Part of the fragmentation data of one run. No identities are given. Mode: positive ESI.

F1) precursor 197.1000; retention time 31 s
m/z (Th)|abundance
83.048|7.3
96.043|100.0
97.050|12.8
101.058|19.8
131.007|7.8
133.087|8.3
149.049|10.4
154.963|8.6
183.066|11.5
197.097|37.0

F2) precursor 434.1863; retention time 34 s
m/z (Th)|abundance
126.101|9.3
186.123|7.8
200.146|10.2
203.078|9.0
211.047|9.3
228.040|8.1
289.166|9.0
341.973|8.7
416.190|8.7
434.187|100.0

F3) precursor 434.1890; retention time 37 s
m/z (Th)|abundance
127.088|6.6
201.067|15.8
306.134|7.3
356.914|6.8
392.173|14.3
404.676|7.7
416.480|7.9
418.184|7.7
431.496|6.8
434.193|100.0

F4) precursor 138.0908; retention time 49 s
m/z (Th)|abundance
94.065|6.8
95.014|5.0
112.013|8.0
126.041|21.9
138.091|100.0

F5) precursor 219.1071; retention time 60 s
m/z (Th)|abundance
90.054|56.8
90.971|14.2
116.033|15.3
146.024|14.8
171.056|14.2
184.100|16.4
187.004|17.5
194.951|16.4
202.112|17.5
217.102|100.0

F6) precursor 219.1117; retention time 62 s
m/z (Th)|abundance
90.058|13.7
102.968|11.4
122.060|11.4
130.034|10.9
182.005|13.7
191.003|9.5
202.103|13.3
216.945|10.9
217.108|31.3
219.112|100.0

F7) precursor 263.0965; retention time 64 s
m/z (Th)|abundance
173.079|5.7
188.979|7.2
191.055|5.7
212.105|7.4
218.032|7.4
228.997|11.9
233.953|6.4
247.102|8.2
248.100|6.7
263.098|100.0

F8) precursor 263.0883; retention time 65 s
m/z (Th)|abundance
136.124|97.3
149.086|64.9
169.044|56.8
195.058|64.9
199.096|59.5
222.967|100.0
223.033|70.3
245.088|67.6
261.122|56.8

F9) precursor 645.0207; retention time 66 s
m/z (Th)|abundance
361.930|100.0
452.348|74.1
497.225|48.1
521.421|44.4
539.012|51.9
555.017|46.3
567.988|72.3
573.426|66.7
598.396|51.9
624.069|63.0

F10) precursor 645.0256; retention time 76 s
m/z (Th)|abundance
140.067|100.0
306.915|74.2
320.037|67.7
405.470|77.4
457.171|80.6
494.848|74.2
508.274|87.1
609.158|74.2
635.988|80.6
643.196|71.0

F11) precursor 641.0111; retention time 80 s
m/z (Th)|abundance
240.092|64.7
243.845|56.9
360.090|47.1
436.290|51.0
439.405|54.9
484.814|74.5
506.375|66.7
511.903|100.0
517.719|51.0
594.033|58.8

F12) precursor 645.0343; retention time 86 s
m/z (Th)|abundance
330.861|63.0
349.087|85.2
457.805|85.2
476.155|63.0
573.078|81.5
577.907|100.0
600.387|81.5
614.945|70.4
642.512|70.4
642.999|96.3

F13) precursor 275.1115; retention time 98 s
m/z (Th)|abundance
133.100|5.5
141.030|5.7
149.134|5.8
194.932|3.6
234.954|6.7
259.115|4.6
275.110|100.0

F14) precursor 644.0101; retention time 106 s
m/z (Th)|abundance
291.935|7.8
310.872|6.9
408.825|8.9
441.825|7.8
442.832|7.5
444.129|8.6
486.417|8.6
514.917|10.9
566.445|7.2
644.015|100.0

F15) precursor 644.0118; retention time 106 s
m/z (Th)|abundance
150.894|5.0
369.982|4.8
414.822|5.0
456.745|4.6
473.334|5.9
541.065|6.1
583.219|5.9
615.069|5.6
641.509|6.1
644.016|100.0

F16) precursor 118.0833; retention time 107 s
m/z (Th)|abundance
116.973|7.8
117.103|6.1
118.065|5.9
118.087|100.0

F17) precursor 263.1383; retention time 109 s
m/z (Th)|abundance
117.026|4.0
193.063|2.9
207.040|3.4
211.016|3.1
212.064|3.2
218.062|3.1
238.919|2.9
257.036|3.7
261.131|100.0
263.136|27.9

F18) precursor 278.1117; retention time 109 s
m/z (Th)|abundance
83.047|16.2
137.063|23.1
164.132|27.8
167.022|21.4
213.919|37.6
218.109|17.3
259.118|49.7
275.101|19.1
276.115|100.0
278.114|18.5

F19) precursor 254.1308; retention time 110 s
m/z (Th)|abundance
87.042|13.7
89.058|29.7
103.040|52.2
121.087|8.8
131.068|15.2
133.087|89.9
147.064|10.3
177.114|14.7
207.123|52.1
239.149|100.0

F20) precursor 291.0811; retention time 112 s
m/z (Th)|abundance
116.068|8.6
159.036|8.6
189.047|7.1
195.055|22.7
219.052|9.1
231.080|27.5
239.084|9.3
249.042|14.9
289.091|100.0
291.085|94.7

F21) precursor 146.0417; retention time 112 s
m/z (Th)|abundance
100.026|81.5
114.019|36.9
118.943|23.3
122.042|30.1
125.036|31.1
126.045|98.0
133.034|57.3
141.049|31.1
142.035|47.6
146.045|100.0

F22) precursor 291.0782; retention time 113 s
m/z (Th)|abundance
159.109|5.1
166.172|5.3
173.855|5.7
195.055|6.3
212.065|5.9
221.074|7.2
231.080|8.4
249.040|12.5
289.090|100.0
291.081|96.9

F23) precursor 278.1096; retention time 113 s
m/z (Th)|abundance
84.961|10.9
135.021|11.3
214.917|15.2
217.031|10.2
229.067|13.3
231.920|12.9
259.114|31.2
274.003|14.1
276.115|100.0
278.109|53.5

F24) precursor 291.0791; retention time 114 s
m/z (Th)|abundance
96.034|6.9
111.049|6.1
133.022|6.1
172.943|6.1
195.061|8.5
231.086|6.5
249.047|5.8
249.184|5.8
265.090|8.1
289.089|100.0

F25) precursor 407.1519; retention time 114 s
m/z (Th)|abundance
125.067|10.4
152.954|8.1
180.910|8.1
190.086|8.1
262.081|13.3
279.148|8.1
310.871|7.8
324.064|8.7
405.149|9.7
407.151|100.0

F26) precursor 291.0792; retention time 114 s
m/z (Th)|abundance
133.019|6.0
177.044|7.5
195.052|8.5
231.084|10.2
239.073|9.8
265.093|8.1
289.022|6.4
289.041|6.6
289.089|100.0
291.080|41.6

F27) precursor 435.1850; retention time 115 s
m/z (Th)|abundance
90.042|9.0
260.898|7.2
276.161|10.2
288.895|7.2
335.924|10.2
341.116|8.4
369.353|7.8
376.917|6.9
415.205|8.1
435.188|100.0

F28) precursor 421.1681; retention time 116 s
m/z (Th)|abundance
215.956|14.0
239.091|20.5
267.000|19.0
283.038|15.0
314.891|25.5
343.882|20.5
375.245|14.5
395.966|25.0
419.090|17.0
421.171|100.0

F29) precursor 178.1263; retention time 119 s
m/z (Th)|abundance
88.969|39.3
91.059|100.0
119.047|91.1
149.058|82.1
155.977|64.3
160.031|55.4
172.948|30.3

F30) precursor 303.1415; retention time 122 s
m/z (Th)|abundance
119.076|8.9
139.074|8.2
152.063|7.9
217.103|8.6
222.108|9.9
239.081|8.9
241.882|9.9
243.131|10.5
245.050|8.2
303.144|100.0

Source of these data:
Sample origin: Homo sapiens
MS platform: maXis impact HD
Method: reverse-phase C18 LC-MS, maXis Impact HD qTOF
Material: stool (fecal swab)
Extract: 90% ethanol-water
Project: American Gut Phase 1 - Metabolomics
